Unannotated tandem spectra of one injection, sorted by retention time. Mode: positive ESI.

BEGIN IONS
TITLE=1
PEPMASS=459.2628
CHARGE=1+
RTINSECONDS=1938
212.236 7
291.077 6
347.139 39
366.408 24
367.412 5
403.201 100
459.263 9
END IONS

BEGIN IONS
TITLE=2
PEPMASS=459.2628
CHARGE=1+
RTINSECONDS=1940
403.230 100
441.329 7
END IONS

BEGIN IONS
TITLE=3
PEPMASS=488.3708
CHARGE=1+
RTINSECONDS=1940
109.100 8
123.080 6
123.116 5
135.080 18
135.116 8
139.075 9
149.095 9
149.132 9
153.091 6
153.127 5
163.075 7
163.147 15
165.163 14
167.070 5
177.090 9
177.163 5
181.085 9
187.148 10
191.142 17
195.137 18
205.158 52
209.153 36
215.142 13
219.064 6
233.153 100
251.163 99
345.204 24
453.333 10
END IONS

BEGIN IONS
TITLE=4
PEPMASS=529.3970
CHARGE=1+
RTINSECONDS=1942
211.051 6
267.113 13
361.154 12
417.217 100
473.279 77
END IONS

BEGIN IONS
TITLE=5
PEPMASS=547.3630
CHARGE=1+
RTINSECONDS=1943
435.322 7
475.438 4
487.490 5
489.531 9
491.287 13
511.564 6
528.729 4
529.525 42
530.468 100
END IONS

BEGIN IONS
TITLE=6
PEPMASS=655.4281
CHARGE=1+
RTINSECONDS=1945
255.211 5
286.337 4
466.894 3
595.272 4
597.465 8
599.421 12
620.375 3
637.434 22
638.346 100
647.012 5
END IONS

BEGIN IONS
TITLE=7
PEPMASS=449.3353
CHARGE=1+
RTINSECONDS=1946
123.117 7
151.189 6
165.215 4
291.326 4
389.390 9
391.364 17
393.293 14
403.465 5
407.471 6
413.359 9
421.495 4
431.419 100
432.424 4
END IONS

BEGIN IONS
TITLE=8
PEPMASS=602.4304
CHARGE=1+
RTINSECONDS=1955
251.840 4
313.294 3
319.291 5
401.356 3
459.381 3
469.397 6
489.592 6
490.410 10
513.943 4
515.337 100
527.470 4
529.487 3
531.132 4
539.573 8
543.634 5
544.541 6
546.302 3
551.629 3
557.484 19
566.499 10
567.356 7
570.596 4
583.670 23
584.490 47
585.479 39
592.807 4
593.426 14
594.083 8
END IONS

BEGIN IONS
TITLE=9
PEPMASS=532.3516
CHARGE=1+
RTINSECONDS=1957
104.894 3
109.100 5
114.030 4
171.044 3
227.836 4
250.207 3
261.965 4
272.998 3
293.203 7
363.138 8
363.167 8
364.170 22
378.186 4
387.227 3
419.194 30
420.199 100
429.891 3
458.289 7
476.259 31
END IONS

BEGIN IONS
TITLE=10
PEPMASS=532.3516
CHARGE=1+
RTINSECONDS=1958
419.061 4
420.246 7
458.427 4
474.443 3
475.294 13
476.306 100
514.401 32
515.432 18
517.488 4
END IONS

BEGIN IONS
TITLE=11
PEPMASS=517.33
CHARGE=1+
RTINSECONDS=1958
227.200 7
347.141 3
348.143 11
349.145 12
387.206 16
403.202 8
404.205 55
405.208 100
443.268 13
460.267 13
461.271 58
517.336 12
END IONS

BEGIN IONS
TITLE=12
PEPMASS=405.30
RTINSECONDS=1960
85.092 19
99.091 29
113.090 27
127.093 24
137.128 7
141.151 22
149.003 17
151.176 8
233.204 6
237.228 5
247.110 44
261.158 33
265.215 18
267.292 6
275.130 32
279.158 15
289.119 24
293.292 15
307.213 9
321.206 7
335.291 9
345.385 7
348.208 8
349.261 32
359.262 6
369.310 10
387.341 100
388.360 5
END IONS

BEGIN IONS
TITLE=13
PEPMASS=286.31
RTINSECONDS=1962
177.224 4
240.173 3
242.307 3
251.290 4
268.317 100
269.334 23
END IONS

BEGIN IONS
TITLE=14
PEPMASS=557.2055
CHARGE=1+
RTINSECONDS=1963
183.168 12
339.961 11
501.371 30
538.659 4
540.071 100
END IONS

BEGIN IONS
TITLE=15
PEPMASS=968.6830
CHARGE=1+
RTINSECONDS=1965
227.129 100
255.185 7
283.209 4
487.380 4
594.117 21
595.188 4
612.143 7
950.800 5
951.673 14
END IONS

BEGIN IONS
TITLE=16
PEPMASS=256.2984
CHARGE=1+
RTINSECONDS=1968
57.079 3
137.151 13
183.220 3
196.168 10
201.197 10
221.176 76
238.200 34
239.229 100
END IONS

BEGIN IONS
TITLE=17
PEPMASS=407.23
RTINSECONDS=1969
109.126 6
111.137 5
123.123 11
137.138 5
165.056 8
182.988 41
249.118 3
277.191 9
295.077 100
347.277 4
349.352 10
351.394 6
389.397 69
END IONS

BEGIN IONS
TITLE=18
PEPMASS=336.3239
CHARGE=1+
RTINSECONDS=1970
95.085 13
97.101 10
109.101 12
111.116 7
114.091 6
121.101 8
123.116 11
128.106 6
133.101 4
135.116 8
137.132 7
142.122 6
149.132 6
151.147 5
156.138 5
161.132 5
163.148 5
170.153 5
175.148 5
184.169 4
205.194 5
219.210 4
226.216 5
240.231 5
254.247 4
301.288 39
319.298 80
336.325 100
END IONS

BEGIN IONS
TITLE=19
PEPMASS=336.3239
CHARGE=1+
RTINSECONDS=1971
170.158 3
184.191 3
198.198 3
212.265 4
226.226 4
240.259 4
252.222 4
266.276 4
280.235 4
301.315 37
319.313 100
END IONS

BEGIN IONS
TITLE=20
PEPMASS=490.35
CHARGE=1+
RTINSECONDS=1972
95.024 38
97.064 65
107.087 38
122.030 38
123.117 73
135.079 53
137.133 42
176.203 39
183.232 36
191.106 65
205.156 56
230.113 37
234.155 100
251.165 77
252.167 63
253.168 75
344.734 38
349.733 40
378.298 72
420.449 43
424.808 43
END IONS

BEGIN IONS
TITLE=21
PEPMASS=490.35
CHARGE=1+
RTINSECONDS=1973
273.235 4
329.271 4
455.459 6
472.311 14
473.339 100
END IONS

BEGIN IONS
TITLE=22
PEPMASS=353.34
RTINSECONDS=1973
95.085 12
97.100 17
107.085 4
109.100 34
111.116 17
115.074 3
121.101 7
123.116 19
125.095 13
125.132 7
127.111 5
135.116 6
137.132 11
149.132 23
151.147 16
163.148 6
165.163 5
167.143 4
177.163 4
179.179 3
191.179 14
193.194 3
205.195 3
277.288 6
297.183 3
317.318 10
335.330 12
353.338 100
END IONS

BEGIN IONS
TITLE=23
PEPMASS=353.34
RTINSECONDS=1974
95.065 11
97.095 10
109.099 13
111.153 7
123.092 19
125.134 8
127.143 4
135.125 4
137.176 7
139.149 7
149.124 20
151.199 9
167.146 6
177.148 6
179.198 4
191.232 22
193.193 6
205.199 4
207.221 4
233.212 6
251.147 4
277.260 5
295.261 5
297.272 6
317.333 47
323.316 4
335.287 100
336.399 22
END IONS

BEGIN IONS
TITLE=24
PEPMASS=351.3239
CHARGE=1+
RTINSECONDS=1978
95.085 67
97.100 42
109.101 85
111.116 34
113.059 34
123.116 91
137.095 19
137.132 100
141.090 34
151.111 15
151.147 42
155.106 15
165.127 31
165.163 30
179.142 28
179.179 30
183.137 73
193.158 23
193.194 14
197.153 21
207.174 27
221.189 18
225.184 16
249.220 24
263.235 17
315.303 22
333.314 65
351.323 89
END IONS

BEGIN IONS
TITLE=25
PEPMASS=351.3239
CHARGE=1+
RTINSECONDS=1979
95.102 4
97.124 3
109.107 4
123.144 7
137.111 7
151.126 6
179.171 7
183.133 9
193.190 4
197.241 7
207.193 13
211.167 6
221.193 8
225.184 9
235.243 5
239.245 9
249.230 8
253.196 10
263.300 3
267.240 16
281.251 7
295.263 6
305.333 13
315.316 10
333.350 100
END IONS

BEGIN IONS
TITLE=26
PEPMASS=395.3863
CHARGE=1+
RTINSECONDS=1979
95.085 49
97.100 69
109.101 100
111.116 84
121.100 15
123.116 92
125.132 26
127.111 28
135.116 15
137.132 56
149.132 26
151.147 91
163.147 12
165.163 38
167.142 11
169.158 12
177.163 16
179.179 10
191.178 31
193.194 12
205.195 10
233.225 15
251.236 9
253.251 10
267.267 10
309.313 11
377.375 21
395.382 39
END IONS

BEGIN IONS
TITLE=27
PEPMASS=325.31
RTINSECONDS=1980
93.069 1
95.085 5
97.064 1
97.101 4
107.085 2
109.100 4
111.080 1
111.116 3
121.101 3
123.116 4
125.095 1
125.132 1
135.079 2
135.116 4
137.132 2
139.111 1
149.132 4
151.148 1
163.148 2
165.163 1
177.164 1
191.179 1
254.245 1
282.314 2
283.318 1
289.288 6
307.298 22
325.306 100
END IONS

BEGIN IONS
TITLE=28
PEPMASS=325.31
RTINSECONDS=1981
95.126 6
97.109 7
109.144 6
121.148 5
123.093 9
135.115 10
137.174 8
139.147 4
149.126 7
153.175 5
163.206 7
165.209 4
167.195 4
181.205 6
199.230 4
205.231 5
241.215 4
255.227 6
257.289 10
265.236 4
267.261 6
279.285 5
280.187 8
289.305 39
290.255 4
293.246 10
307.274 100
308.345 8
END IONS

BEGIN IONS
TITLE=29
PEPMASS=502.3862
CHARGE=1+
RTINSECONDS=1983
95.085 18
107.085 20
109.101 20
121.100 24
135.080 49
135.116 21
140.143 16
149.095 49
149.132 22
153.090 18
163.075 26
163.111 24
163.147 29
177.090 39
177.163 17
181.085 24
187.147 20
191.106 29
191.142 26
205.158 79
209.153 21
219.173 34
223.168 16
233.153 100
247.168 80
251.163 57
265.179 45
348.361 31
END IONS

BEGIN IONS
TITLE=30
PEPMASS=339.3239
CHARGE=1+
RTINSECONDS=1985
81.031 6
95.088 7
97.116 3
111.140 4
123.157 6
125.146 4
135.177 4
137.086 4
149.144 4
177.200 4
225.206 4
227.185 4
247.285 3
255.248 4
265.248 5
269.232 3
283.287 7
303.269 31
321.280 100
322.358 3
END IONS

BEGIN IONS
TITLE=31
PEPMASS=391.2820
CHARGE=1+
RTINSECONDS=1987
71.105 12
113.121 34
149.037 100
166.992 22
261.046 20
279.153 89
373.352 13
END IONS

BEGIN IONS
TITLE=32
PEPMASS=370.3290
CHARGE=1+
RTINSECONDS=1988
323.371 6
328.344 8
334.316 23
335.374 5
340.378 3
352.321 100
353.303 13
END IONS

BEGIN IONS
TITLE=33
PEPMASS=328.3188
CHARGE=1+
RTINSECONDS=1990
97.100 3
270.315 3
280.299 11
284.330 6
285.297 8
298.309 100
310.308 3
311.293 5
328.319 74
END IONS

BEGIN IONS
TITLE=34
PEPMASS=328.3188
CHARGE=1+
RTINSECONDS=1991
253.160 4
280.327 5
298.337 100
310.344 30
311.323 41
END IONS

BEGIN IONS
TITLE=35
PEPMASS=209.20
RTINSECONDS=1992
149.051 83
163.207 4
167.038 44
191.097 100
END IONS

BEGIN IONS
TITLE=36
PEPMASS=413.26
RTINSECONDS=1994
109.112 6
138.145 5
170.920 7
189.078 8
203.186 9
217.120 12
245.143 13
273.150 8
287.269 14
299.372 6
301.094 100
302.211 10
311.243 5
325.284 7
329.294 9
339.237 6
352.398 16
353.326 18
355.227 8
356.374 8
357.229 46
366.347 11
368.418 14
371.345 9
377.374 9
385.404 7
395.401 84
396.438 24
END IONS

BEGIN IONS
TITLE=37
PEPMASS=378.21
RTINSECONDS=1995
109.100 100
160.045 47
173.865 46
219.001 44
267.055 63
320.900 57
330.694 53
360.323 90
END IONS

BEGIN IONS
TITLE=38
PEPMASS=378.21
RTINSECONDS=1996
96.102 8
97.069 26
99.093 24
101.098 10
113.131 24
115.118 20
125.105 10
131.130 8
139.063 10
141.112 10
155.193 8
164.183 9
196.223 14
223.119 7
248.114 11
260.981 8
266.314 17
276.116 10
306.381 8
315.249 11
318.333 9
320.248 9
322.242 22
332.371 12
359.397 13
360.383 100
361.309 68
363.370 8
END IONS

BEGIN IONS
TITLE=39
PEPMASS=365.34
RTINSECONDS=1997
95.085 25
97.100 20
109.100 36
111.116 20
113.059 31
121.100 12
123.080 12
123.116 42
125.132 8
127.074 8
135.116 11
137.096 17
137.132 29
149.131 7
151.111 14
151.147 19
155.106 19
165.163 15
179.179 8
191.179 8
197.153 8
294.277 9
307.299 8
320.291 8
323.331 12
329.319 10
347.329 25
365.339 100
END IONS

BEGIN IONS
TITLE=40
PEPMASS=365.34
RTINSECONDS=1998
109.032 10
111.129 5
123.135 12
137.143 7
151.191 9
165.151 10
169.132 8
179.184 10
183.201 7
197.158 8
207.152 9
211.123 9
221.250 6
225.179 13
235.278 8
239.254 14
253.282 10
263.255 5
267.230 15
281.203 9
289.353 4
295.240 8
307.369 8
309.273 9
319.333 16
329.401 21
347.316 100
348.335 8
END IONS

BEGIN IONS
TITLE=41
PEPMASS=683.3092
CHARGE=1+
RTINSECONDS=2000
99.043 6
109.100 9
122.036 5
133.161 4
147.075 4
179.098 5
199.168 7
200.172 7
214.967 5
227.200 100
228.202 6
255.231 88
256.236 7
279.213 6
283.006 4
283.262 6
383.339 5
398.790 5
422.656 5
466.235 5
514.136 4
667.265 5
668.506 9
672.995 5
END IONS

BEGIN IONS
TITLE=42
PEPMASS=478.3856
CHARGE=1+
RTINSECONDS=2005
151.161 6
390.666 4
391.415 6
422.374 3
423.394 5
433.433 6
443.384 7
460.383 65
461.372 100
END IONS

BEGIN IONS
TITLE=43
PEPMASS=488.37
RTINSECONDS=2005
95.085 5
109.101 5
123.116 7
135.080 11
139.075 8
149.059 5
153.090 6
163.074 5
163.148 13
165.163 9
167.070 6
177.089 7
181.158 5
187.146 5
191.142 13
195.137 31
205.158 44
207.173 7
209.153 50
215.141 8
223.168 6
233.153 72
251.163 100
345.204 31
376.202 22
432.268 18
453.333 6
471.345 11
END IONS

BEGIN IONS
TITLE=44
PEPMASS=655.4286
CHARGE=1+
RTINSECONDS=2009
149.069 3
195.111 5
255.235 9
281.221 4
293.234 4
307.271 4
309.146 5
328.365 12
341.292 5
359.188 4
371.063 9
427.506 5
451.169 4
507.375 4
525.312 4
529.547 8
544.393 3
545.515 4
565.412 8
579.630 4
581.425 6
597.468 10
599.302 20
600.526 4
637.385 35
638.312 100
643.319 7
644.387 8
END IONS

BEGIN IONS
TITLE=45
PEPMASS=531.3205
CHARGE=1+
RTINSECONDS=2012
213.030 5
269.093 3
292.201 20
293.204 3
307.108 9
363.164 37
419.196 100
475.258 23
512.419 6
513.421 3
516.400 3
END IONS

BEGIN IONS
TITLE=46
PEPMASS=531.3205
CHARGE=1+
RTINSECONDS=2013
419.231 9
475.270 100
513.538 8
END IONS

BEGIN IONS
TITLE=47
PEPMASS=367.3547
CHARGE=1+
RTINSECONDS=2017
243.223 6
270.327 6
298.327 23
312.302 4
326.342 8
350.398 100
351.351 5
END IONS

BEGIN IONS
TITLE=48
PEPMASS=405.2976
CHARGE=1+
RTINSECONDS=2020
99.104 35
109.100 8
113.134 21
127.092 21
148.984 52
151.121 5
153.147 6
165.185 6
219.227 6
233.280 9
237.230 11
247.192 80
261.125 42
265.238 18
275.145 31
279.282 18
289.173 65
293.291 14
307.166 12
319.377 5
321.315 9
331.309 5
347.428 11
349.355 16
363.397 5
369.395 7
387.348 100
388.305 7
END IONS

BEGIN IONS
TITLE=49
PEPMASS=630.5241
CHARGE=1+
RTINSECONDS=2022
98.096 1
140.106 3
363.272 8
364.278 6
388.281 1
389.286 3
431.335 15
432.338 16
445.348 1
462.336 1
475.397 14
476.403 23
487.396 1
488.399 2
501.411 3
517.395 8
518.401 41
543.459 2
544.463 5
556.464 1
557.472 2
558.482 3
615.503 2
630.526 100
END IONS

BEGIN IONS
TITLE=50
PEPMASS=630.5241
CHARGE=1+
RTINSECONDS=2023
341.408 3
431.373 6
432.360 8
475.451 6
476.471 9
488.529 3
517.454 26
518.470 100
519.485 10
544.519 7
END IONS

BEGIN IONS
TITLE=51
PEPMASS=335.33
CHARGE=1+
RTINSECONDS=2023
95.085 14
97.064 8
97.101 9
107.085 6
109.101 21
111.080 3
111.116 12
121.101 10
123.116 21
125.095 11
125.132 5
135.116 8
137.132 10
139.112 4
149.132 12
151.148 7
153.127 3
163.147 6
165.163 5
167.142 13
177.162 4
181.157 5
191.179 9
205.193 3
209.190 4
251.236 3
317.319 8
335.334 100
END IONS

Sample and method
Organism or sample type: Homo sapiens
MS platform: LTQ Orbitrap Velos
Sample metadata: material: primary human microvascular endothelial cells; treatment: icMERS-CoV infection; extract: MPLEx chloroform phase (lipids); time: 12 h; method: lipidomics, positive mode, HSS T3 column, LTQ Orbitrap Velos
Data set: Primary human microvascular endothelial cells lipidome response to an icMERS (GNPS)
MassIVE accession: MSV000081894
